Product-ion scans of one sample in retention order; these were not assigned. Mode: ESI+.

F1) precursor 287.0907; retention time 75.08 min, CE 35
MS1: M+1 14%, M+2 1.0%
{"mass": [202.9976], "rel": [100]}

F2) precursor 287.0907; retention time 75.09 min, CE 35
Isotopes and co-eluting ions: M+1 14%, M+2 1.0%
{"mass": [203.0113,204.0109], "rel": [100,32]}

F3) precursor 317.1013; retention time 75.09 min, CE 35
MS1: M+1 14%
{"mass": [233.0439,231.0923,231.9912], "rel": [100,9,9]}

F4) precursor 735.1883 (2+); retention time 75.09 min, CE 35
{"mass": [592.2606,716.4264,523.4418,717.3546,600.6196,449.1905,590.7824,603.0880,572.1224,450.1777,551.4487,689.4518,660.4293,641.6452,691.2027,316.8822,545.2463,637.7562,534.6025,498.4324,425.3796,464.3851,573.4825,623.5770,601.4249,507.4739,447.3991,596.6475], "rel": [100,39,37,33,31,31,20,20,20,20,19,18,18,18,18,17,15,13,13,13,12,12,12,12,12,11,11,11]}

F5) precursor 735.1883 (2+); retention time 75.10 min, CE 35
{"mass": [592.7470,592.1204,717.3660], "rel": [100,59,5]}

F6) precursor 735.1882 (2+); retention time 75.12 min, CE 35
{"mass": [592.1210,717.4643,716.6058,523.4449,425.4189,543.1653,631.3497,690.4625,551.4323,825.1489,507.3569,270.9424,699.0325,615.6122,505.3518,535.4868,608.8940,600.7790,449.3768,594.5644,571.9802,519.5374,349.2762], "rel": [100,42,35,11,10,9,9,8,7,7,6,6,6,6,6,6,5,5,5,5,5,4,4]}

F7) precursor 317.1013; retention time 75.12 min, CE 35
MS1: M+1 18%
{"mass": [233.0136,232.2755,231.0492], "rel": [100,13,9]}

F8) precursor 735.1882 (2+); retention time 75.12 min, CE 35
{"mass": [592.4266], "rel": [100]}

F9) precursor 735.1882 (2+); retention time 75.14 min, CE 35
{"mass": [592.1395,717.5942,507.3198,453.1506,523.3815,551.5687,509.6532,716.5683,573.4328,647.7977,637.0890,594.3358,425.3973,560.4784,707.4998,448.7386,898.7252,469.2820,426.5215,652.5875,821.5244,720.7071,836.0656,481.4347,656.0256,323.0907,535.4669,327.0367], "rel": [100,89,49,45,33,24,23,22,22,20,19,18,16,14,13,13,11,11,11,11,11,11,10,10,10,10,10,9]}

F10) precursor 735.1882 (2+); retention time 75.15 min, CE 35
{"mass": [592.3024], "rel": [100]}

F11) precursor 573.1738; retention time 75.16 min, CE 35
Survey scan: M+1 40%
{"mass": [287.1160,202.9993,555.2545,371.2368,489.2698], "rel": [100,26,10,9,7]}

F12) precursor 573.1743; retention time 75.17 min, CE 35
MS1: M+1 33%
{"mass": [287.0921,203.0381,555.3259,489.1945,371.2332,269.1455], "rel": [100,26,12,8,8,4]}

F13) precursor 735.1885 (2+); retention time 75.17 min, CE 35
{"mass": [592.1379,523.4453,453.2473,716.8781,717.6286,621.7426,697.3011,551.3024,425.4058,389.4110,615.6767,637.6489,664.9471,335.1195,443.5208,507.5062,630.3653,567.3637,449.5472,752.9208,644.3381,460.0975,469.1719,571.1315,1150.4996,573.7372,691.6724,689.7968], "rel": [100,89,61,52,50,46,44,43,38,32,31,29,29,24,23,23,22,22,21,21,21,21,20,19,19,19,18,18]}

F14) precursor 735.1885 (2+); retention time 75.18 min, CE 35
{"mass": [592.4041], "rel": [100]}

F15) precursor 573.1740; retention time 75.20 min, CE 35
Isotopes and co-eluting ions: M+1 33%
{"mass": [287.1295,202.9611,555.1497,371.1633,489.1400], "rel": [100,28,11,10,8]}

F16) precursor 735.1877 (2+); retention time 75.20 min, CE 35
{"mass": [425.2773,592.1694,717.0370,507.3790,615.6632,453.1871,717.7959,691.4129,469.2974,639.7822,689.4474,675.6105,466.0803,510.3220,391.3570,634.4897,573.0994,679.0591,703.4041,650.2426,651.1447,385.4995,523.2709,637.1584,600.2175,418.0645,333.2397,623.3547], "rel": [100,66,44,43,43,37,35,29,29,28,27,25,24,23,19,19,19,17,17,16,14,14,13,13,12,12,11,11]}

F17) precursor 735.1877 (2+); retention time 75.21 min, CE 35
{"mass": [592.2842], "rel": [100]}

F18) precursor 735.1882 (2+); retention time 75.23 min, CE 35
{"mass": [592.1468,716.3767,425.3271,507.4772,523.6806,637.5630,597.6827,609.4535,345.5721,469.4257,616.6417,533.2670,601.2242,453.2855], "rel": [100,13,12,11,7,6,5,4,4,4,4,4,4,4]}

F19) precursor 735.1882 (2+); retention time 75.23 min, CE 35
{"mass": [592.4371], "rel": [100]}

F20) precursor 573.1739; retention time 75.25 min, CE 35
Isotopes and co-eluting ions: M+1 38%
{"mass": [287.0889,203.0909,555.2822,371.2593,489.2025], "rel": [100,27,13,8,6]}

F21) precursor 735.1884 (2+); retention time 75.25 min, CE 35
{"mass": [592.3030,716.6044,507.4232,425.1749,615.5595,717.5989,573.5930,719.9534,449.1443,698.3655,651.2357,345.4007,1340.2711,523.4696,467.0529,281.3405,550.9057,575.4931,743.1898,441.9803,617.2169,616.4692,754.8978,728.2143,521.3523,284.9793,469.6059,341.0698], "rel": [100,36,30,29,28,25,23,18,17,15,15,14,13,12,12,12,12,10,10,9,9,9,9,9,9,8,7,7]}

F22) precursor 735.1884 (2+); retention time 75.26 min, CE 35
{"mass": [592.5534,591.9390,717.5029,507.4688,425.2307], "rel": [100,11,6,5,5]}

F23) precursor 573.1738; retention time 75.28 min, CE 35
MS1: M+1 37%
{"mass": [287.1181,203.0954,555.1977,371.1732,489.1485], "rel": [100,25,12,8,7]}

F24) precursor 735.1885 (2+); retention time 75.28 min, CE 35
{"mass": [592.2178,425.3760,523.3820,507.3397,469.2968,623.3551,699.5264,453.3909,409.2481,717.0086,551.3028,411.0379,457.6811,259.3373,569.1494,476.4395,592.8499,752.9114,712.2454,432.8904,533.3043,271.0698,605.3787,717.6946,739.5876,602.2252,525.5481,581.5652], "rel": [100,76,66,51,42,40,32,31,30,28,23,21,20,20,19,18,18,17,17,15,14,14,14,14,14,13,12,12]}

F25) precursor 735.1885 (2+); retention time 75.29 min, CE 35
{"mass": [592.1190], "rel": [100]}

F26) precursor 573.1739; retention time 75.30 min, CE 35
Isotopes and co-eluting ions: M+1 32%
{"mass": [287.1137,203.1023,555.3063,371.2643,489.1474], "rel": [100,24,13,8,7]}

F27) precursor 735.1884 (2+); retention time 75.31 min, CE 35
{"mass": [592.0428,551.3339,523.4245,507.5340,425.3387,716.9442,689.8570,573.2129,549.2627,453.3726,651.0406,406.4310,615.6514,534.5529,845.5649,485.3491,395.4302,533.5262,581.4322,469.1058,593.3506,535.5112,717.6439,351.1512,700.4105,691.6537,449.2323,652.1127], "rel": [100,46,45,45,41,30,18,14,13,11,10,9,9,8,8,7,7,7,7,7,7,6,6,6,6,6,6,6]}

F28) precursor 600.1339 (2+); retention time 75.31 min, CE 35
{"mass": [457.2520,456.5583], "rel": [100,22]}

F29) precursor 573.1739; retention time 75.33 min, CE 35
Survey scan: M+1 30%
{"mass": [287.1025,203.0068,555.2823,371.2490,489.1305], "rel": [100,24,11,8,7]}

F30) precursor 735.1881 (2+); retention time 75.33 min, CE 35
{"mass": [507.3860,523.3587,592.8325,425.3718,717.6165,689.3325,592.2252,466.2369,551.5306,596.8566,716.6817,443.4310,651.0963,469.5275,616.0005,461.5731,620.5382,536.4846,590.7159,599.3908,347.4365,248.9898,675.4066,637.4139,424.1905,1066.5068,554.3267,647.3696], "rel": [100,80,69,56,55,41,36,34,32,32,28,24,23,22,20,18,17,17,14,13,12,11,11,11,10,10,9,9]}

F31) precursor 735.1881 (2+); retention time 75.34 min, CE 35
{"mass": [592.1483,592.8368], "rel": [100,10]}

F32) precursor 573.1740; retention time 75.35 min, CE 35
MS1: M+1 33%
{"mass": [287.1024,203.1146,555.2424,371.1832,489.2714], "rel": [100,26,12,7,7]}

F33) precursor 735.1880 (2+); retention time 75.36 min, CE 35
{"mass": [425.2266,523.3952,507.2953,886.6962,592.2468,551.6030,441.4033,716.5124,453.3616,717.3926,691.5663,635.4633,593.0508,541.3815,533.2087,469.3971,345.4330,509.4997,561.0851,643.4216,257.2787,409.2823,637.7570,711.7986,296.1142,909.4929,705.9346,376.2203], "rel": [100,69,65,40,39,33,27,27,27,26,25,19,19,17,17,17,17,17,15,15,15,14,14,14,13,13,13,12]}

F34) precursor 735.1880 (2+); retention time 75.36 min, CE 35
{"mass": [592.1334], "rel": [100]}

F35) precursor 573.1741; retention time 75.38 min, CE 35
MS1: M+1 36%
{"mass": [287.1168,203.0009,555.2209,371.1858,489.2319,269.2163], "rel": [100,23,13,9,7,4]}

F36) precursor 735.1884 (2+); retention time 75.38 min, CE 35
{"mass": [507.4808,523.4932,469.3599,425.3505,551.3131,615.5728,717.6622,459.3467,453.4131,587.2552,691.4387,372.1813,287.3081,592.3411,443.3246,649.2727,834.0547,449.3043,537.8286,573.9072,634.5283,637.3559,689.6690,419.3781,661.3970,251.0875,558.2523,701.5751], "rel": [100,69,62,56,39,33,33,22,22,21,20,20,19,19,18,16,16,14,13,12,12,12,12,11,11,11,10,10]}

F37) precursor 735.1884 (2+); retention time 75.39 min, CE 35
{"mass": [592.1010,592.7302], "rel": [100,6]}

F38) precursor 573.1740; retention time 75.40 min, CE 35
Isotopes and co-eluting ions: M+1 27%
{"mass": [287.0786,203.0386,555.2377,371.1928,489.1512,269.0587], "rel": [100,27,12,9,7,4]}

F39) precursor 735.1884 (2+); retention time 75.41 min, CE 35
{"mass": [507.4360,651.3452,592.2579,425.1039,469.3469,523.4198,716.5193,717.4189,551.6143,541.0511,677.5630,287.1399,703.5230,452.8721,533.3399,419.2864,617.3718,479.5433,440.9858,497.4586,637.6841,615.5196,652.3295,489.1949,605.1406,555.5099,491.2698,503.0774], "rel": [100,77,53,52,49,39,34,30,30,29,19,18,17,16,16,13,12,12,12,12,11,11,11,10,10,10,10,10]}

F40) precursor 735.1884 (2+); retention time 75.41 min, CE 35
{"mass": [592.3257], "rel": [100]}

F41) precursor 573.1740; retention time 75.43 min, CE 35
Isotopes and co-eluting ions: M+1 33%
{"mass": [287.1351,203.0109,555.2706,371.1318,489.2128,269.1685], "rel": [100,28,15,7,7,4]}

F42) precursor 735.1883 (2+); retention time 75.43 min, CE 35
{"mass": [425.3730,507.5156,523.0688,691.6464,469.0527,551.4354,717.3586,680.9138,449.0731,637.7526,592.1063,563.4907,534.1994,441.4192,379.1874,689.6286,506.8767,1249.6095,453.2930,643.7245,557.7216,583.0490,674.4681,385.1404,513.4284,615.9621,426.6249,677.7090], "rel": [100,93,66,59,47,45,36,35,29,27,26,25,24,24,23,23,20,19,18,18,17,17,16,16,16,14,13,13]}

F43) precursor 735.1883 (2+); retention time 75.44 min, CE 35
{"mass": [592.7275,592.0965], "rel": [100,84]}

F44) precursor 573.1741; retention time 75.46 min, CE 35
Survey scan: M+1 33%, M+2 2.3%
{"mass": [287.0932,203.0194,555.2456,371.1664,489.2055,269.2154], "rel": [100,29,12,9,7,5]}

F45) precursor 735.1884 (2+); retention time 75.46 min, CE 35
{"mass": [507.2692,425.3913,717.6130,592.2499,453.3715,523.3431,716.5430,469.2874,551.4148,637.3577,691.4940,572.0730,304.8636,707.5666,615.5438,448.2505,568.0468,591.3657,681.8286,688.4133,509.3904,541.0623,619.6392,674.3889,704.2753,623.5041,331.2192,699.4993], "rel": [100,100,82,79,47,38,35,33,31,28,26,26,25,23,23,21,20,19,19,19,18,18,18,18,18,18,17,17]}

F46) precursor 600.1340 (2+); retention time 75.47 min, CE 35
{"mass": [457.0657,457.7149], "rel": [100,5]}

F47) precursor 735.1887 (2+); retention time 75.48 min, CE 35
{"mass": [592.1744,425.3581,717.4769,449.2275,599.4787,507.5125,691.6535,716.4063,674.5165,804.5267,453.3926,689.6891,620.7118,551.5080,541.4803,1007.0930,677.1826,361.6043,600.4783,672.5320,604.5994,673.7186,588.4536,623.6785,554.3000,723.6833,679.3342,539.3471], "rel": [100,47,37,23,21,18,18,16,16,15,15,14,13,13,12,12,11,10,10,9,9,8,8,8,8,8,8,8]}

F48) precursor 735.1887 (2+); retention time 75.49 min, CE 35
{"mass": [592.2707], "rel": [100]}

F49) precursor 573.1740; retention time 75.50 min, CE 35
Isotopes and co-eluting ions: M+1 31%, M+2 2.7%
{"mass": [287.1166,203.0028,555.2086,371.1807,489.2283,429.9240], "rel": [100,26,13,9,8,5]}

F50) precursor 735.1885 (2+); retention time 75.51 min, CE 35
{"mass": [592.1524,469.2224,717.0209,507.4023,425.2415,523.4349,691.5208,316.4753,531.3417,717.8633,455.2744,606.4818,551.6082,482.2510,635.8519,677.5085,443.3176,623.4876,637.7564,289.0353,479.0966,489.5202,612.6298,610.1700,703.6816,686.5119,533.4304,601.0561], "rel": [100,73,71,67,52,48,36,35,33,29,29,28,28,25,23,23,22,22,21,18,18,18,18,15,15,15,14,14]}

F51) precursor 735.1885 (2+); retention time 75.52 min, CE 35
{"mass": [592.3900,523.5453,425.2509], "rel": [100,5,5]}

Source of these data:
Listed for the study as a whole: Petroselinum crispum, blank sample
Instrument: LTQ-FT (Thermo Fisher Scientific)
Run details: tissue: shoot; treatment: cultivation shelf grown, 34S labeled; organism: Petroselinum crispum; cultivar: Paramount
Study: LC-MS analysis of parsley
Repository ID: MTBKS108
